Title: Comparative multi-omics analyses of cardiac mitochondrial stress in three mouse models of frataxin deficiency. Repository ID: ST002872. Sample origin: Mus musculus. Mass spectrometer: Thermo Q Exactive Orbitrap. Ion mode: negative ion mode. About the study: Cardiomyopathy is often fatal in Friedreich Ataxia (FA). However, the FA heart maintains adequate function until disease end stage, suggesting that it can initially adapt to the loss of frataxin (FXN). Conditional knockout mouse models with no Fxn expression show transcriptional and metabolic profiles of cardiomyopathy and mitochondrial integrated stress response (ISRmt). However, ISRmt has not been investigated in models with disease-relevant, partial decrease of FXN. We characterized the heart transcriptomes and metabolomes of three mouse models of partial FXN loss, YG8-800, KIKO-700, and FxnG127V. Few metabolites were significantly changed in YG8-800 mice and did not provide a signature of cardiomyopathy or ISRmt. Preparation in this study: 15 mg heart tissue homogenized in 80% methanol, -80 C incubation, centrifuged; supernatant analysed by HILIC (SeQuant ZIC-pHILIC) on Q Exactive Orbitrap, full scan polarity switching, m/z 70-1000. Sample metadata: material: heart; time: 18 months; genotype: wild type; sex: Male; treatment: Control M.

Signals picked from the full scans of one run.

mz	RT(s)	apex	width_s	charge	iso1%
184.985	759	3.1e4	13	-	-
140.976	759	3.0e4	14	-	-
196.061	759	2.9e4	382	-	-
160.061	759	2.7e4	6	-	-
201.113	759	2.2e4	308	-	-
89.044	759	2.2e4	35	-	-
134.943	760	1.1e5	16	-	-
178.940	760	1.0e5	14	-	-
154.014	760	8.4e4	353	-	-
608.836	760	8.0e4	16	-	-
273.038	760	6.4e4	16	-	-
420.021	760	6.0e4	13	-	-
100.012	760	4.6e4	18	-	-
254.959	760	4.2e4	54	-	-
149.034	760	3.5e4	36	-	-
128.030	760	3.4e4	37	-	-
142.975	760	3.2e4	15	-	-
89.046	760	2.5e4	32	-	-
610.798	761	1.2e5	16	-	-
96.974	761	5.6e4	15	-	-
89.027	761	4.8e4	10	-	-
190.018	761	4.6e4	25	-	-
526.824	761	3.9e4	19	-	-
241.012	761	3.9e4	23	-	-
513.822	761	3.5e4	13	-	-
125.900	761	2.6e4	14	-	-
112.987	761	2.6e4	23	-	-
392.904	761	2.3e4	15	-	-
262.093	761	2.1e4	25	-	-
510.859	763	1.4e5	19	-	-
198.959	763	3.7e4	33	-	-
302.967	763	3.6e4	6	-	-
96.960	763	3.0e4	5	-	-
143.046	763	2.9e4	27	-	-
104.043	763	2.8e4	161	-	-
238.981	763	2.6e4	37	-	-
204.990	763	2.1e4	9	-	-
137.940	764	6.3e4	18	-	-
338.988	764	5.0e4	19	-	-
359.015	764	3.9e4	14	-	-
159.965	764	3.2e4	33	-	-
172.098	764	2.7e4	50	-	-
92.034	764	2.7e4	84	-	-
158.127	764	2.7e4	19	-	-
308.057	764	2.6e4	41	-	-
380.944	764	2.6e4	6	-	-
237.098	764	2.5e4	72	-	-
191.046	764	2.1e4	10	-	-
121.004	764	2.0e4	20	-	-
187.001	764	1.8e4	13	-	-
138.039	764	1.8e4	15	-	-
135.945	765	1.3e5	24	-	-
194.956	765	1.2e5	14	-	-
552.953	765	9.2e4	15	-	-
261.038	765	8.7e4	13	-	-
576.897	765	3.7e4	13	-	-
686.051	765	3.4e4	23	-	-
96.995	765	2.7e4	17	-	-
221.984	765	2.2e4	10	-	-
185.045	765	1.9e4	60	-	-
478.921	766	7.8e4	16	-	-
650.929	766	3.0e4	11	-	-
455.979	766	3.0e4	15	-	-
111.028	766	2.8e4	336	-	-
259.036	766	2.7e4	8	-	-
182.009	766	2.5e4	89	-	-
188.056	766	2.3e4	286	-	-
122.976	766	2.3e4	20	-	-
163.061	766	2.0e4	35	-	-
197.045	766	1.8e4	9	-	-
169.025	766	1.8e4	26	-	-
326.110	768	9.1e4	379	-	-
234.098	768	2.5e4	173	-	-
108.996	768	2.1e4	11	-	-
165.055	768	2.1e4	32	-	-
116.983	769	4.5e4	71	-	-
289.115	769	3.6e4	12	-	-
770.886	769	2.6e4	14	-	-
665.214	769	2.6e4	12	-	-
155.010	769	2.0e4	30	-	-
148.044	769	1.6e4	40	-	-
574.935	770	1.3e5	18	-	-
197.895	770	7.2e4	23	-	-
672.912	770	4.6e4	19	-	-
178.884	770	3.6e4	28	-	-
194.900	770	3.2e4	32	-	-
260.125	770	2.3e4	9	-	-
135.056	770	1.9e4	21	-	-
477.961	770	1.6e4	9	-	-
284.267	770	1.6e4	18	-	-
358.948	771	4.7e4	14	-	-
160.025	771	2.0e4	12	-	-
166.062	771	1.9e4	19	-	-
89.021	773	4.3e4	63	-	-
296.008	773	2.1e4	22	-	-
198.893	773	2.0e4	14	-	-
181.050	773	1.8e4	14	-	-
172.025	773	1.6e4	24	-	-
191.046	773	1.5e4	10	-	-
476.958	774	1.3e5	19	-	-
